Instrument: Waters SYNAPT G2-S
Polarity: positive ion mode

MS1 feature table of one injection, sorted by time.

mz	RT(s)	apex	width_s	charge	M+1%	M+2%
192.911	872	9.3e1	11	-	-	-
245.077	872	9.2e1	8	-	-	-
279.161	874	1.0e2	8	-	-	-
188.924	875	1.9e2	62	-	-	-
240.889	875	1.3e2	26	-	-	-
285.872	875	1.3e2	21	-	-	-
179.911	875	1.2e2	14	-	-	-
209.927	875	1.1e2	14	-	-	-
230.931	875	9.8e1	12	-	-	-
309.203	875	9.4e1	11	-	-	-
156.974	876	3.3e2	11	-	-	-
200.951	876	1.8e2	12	-	-	-
224.880	876	1.2e2	23	-	-	-
256.899	876	1.1e2	9	-	-	-
100.933	876	8.9e1	13	-	-	-
264.871	877	2.4e2	13	-	-	-
188.974	877	1.7e2	27	-	-	-
217.864	877	1.2e2	9	-	-	-
155.154	877	1.2e2	22	-	-	-
217.941	877	1.2e2	11	-	-	-
246.885	877	9.8e1	8	-	-	-
318.871	877	9.2e1	12	-	-	-
116.964	878	1.8e2	33	-	-	-
133.977	878	1.2e2	13	-	-	-
164.916	878	1.1e2	5	-	-	-
274.875	878	1.0e2	13	-	-	-
203.004	878	1.0e2	9	-	-	-
177.091	879	3.0e2	11	-	-	-
225.044	879	2.6e2	11	-	-	-
371.100	879	2.6e2	9	-	-	-
121.065	879	2.3e2	14	-	-	-
279.071	879	1.7e2	8	-	-	-
271.242	879	1.7e2	13	-	-	-
164.079	879	1.4e2	7	-	-	-
229.234	879	1.4e2	10	-	-	-
172.170	879	1.2e2	17	-	-	-
220.059	879	1.2e2	6	-	-	-
227.022	879	9.4e1	6	-	-	-
228.876	880	1.4e2	9	-	-	-
141.936	880	1.4e2	18	-	-	-
275.889	880	1.3e2	8	-	-	-
216.941	880	1.2e2	24	-	-	-
182.983	880	9.8e1	7	-	-	-
172.953	881	1.9e2	13	-	-	-
229.894	881	1.4e2	13	-	-	-
150.967	881	1.1e2	7	-	-	-
185.938	881	1.0e2	25	-	-	-
100.957	881	1.0e2	17	-	-	-
232.960	881	9.5e1	9	-	-	-
227.961	881	9.4e1	8	-	-	-
234.951	883	2.1e2	35	-	-	-
290.890	883	1.5e2	11	-	-	-
102.948	883	1.2e2	23	-	-	-
136.954	883	1.1e2	29	-	-	-
250.962	883	1.0e2	28	-	-	-
187.148	884	1.6e2	8	-	-	-
269.225	884	1.4e2	7	-	-	-
276.898	884	1.1e2	16	-	-	-
162.100	885	3.4e2	6	-	-	-
119.086	885	2.9e2	19	-	-	-
205.158	885	2.0e2	8	-	-	-
283.241	885	9.4e1	8	-	-	-
150.990	885	9.2e1	8	-	-	-
285.873	886	1.4e2	8	-	-	-
180.911	886	1.3e2	12	-	-	-
208.957	886	9.7e1	21	-	-	-
248.967	887	2.2e2	8	-	-	-
197.922	887	1.6e2	22	-	-	-
204.946	887	1.6e2	35	-	-	-
365.107	887	1.1e2	11	-	-	-
184.991	887	1.1e2	18	-	-	-
133.978	887	1.0e2	9	-	-	-
228.872	887	9.9e1	11	-	-	-
185.912	887	9.8e1	15	-	-	-
182.963	888	2.2e2	12	-	-	-
148.976	888	1.4e2	9	-	-	-
198.958	888	1.4e2	23	-	-	-
263.876	888	1.2e2	19	-	-	-
193.907	888	1.1e2	17	-	-	-
186.923	888	1.1e2	11	-	-	-
169.924	888	1.0e2	8	-	-	-
168.954	888	9.5e1	8	-	-	-
205.932	888	9.2e1	9	-	-	-
234.947	889	1.8e2	8	-	-	-
371.103	890	2.8e2	6	-	-	-
213.161	890	2.3e2	11	-	-	-
175.148	890	1.2e2	17	-	-	-
229.893	892	1.9e2	7	-	-	-
278.909	892	1.3e2	11	-	-	-
226.874	893	9.1e1	8	-	-	-
285.279	896	3.3e2	4	-	-	-
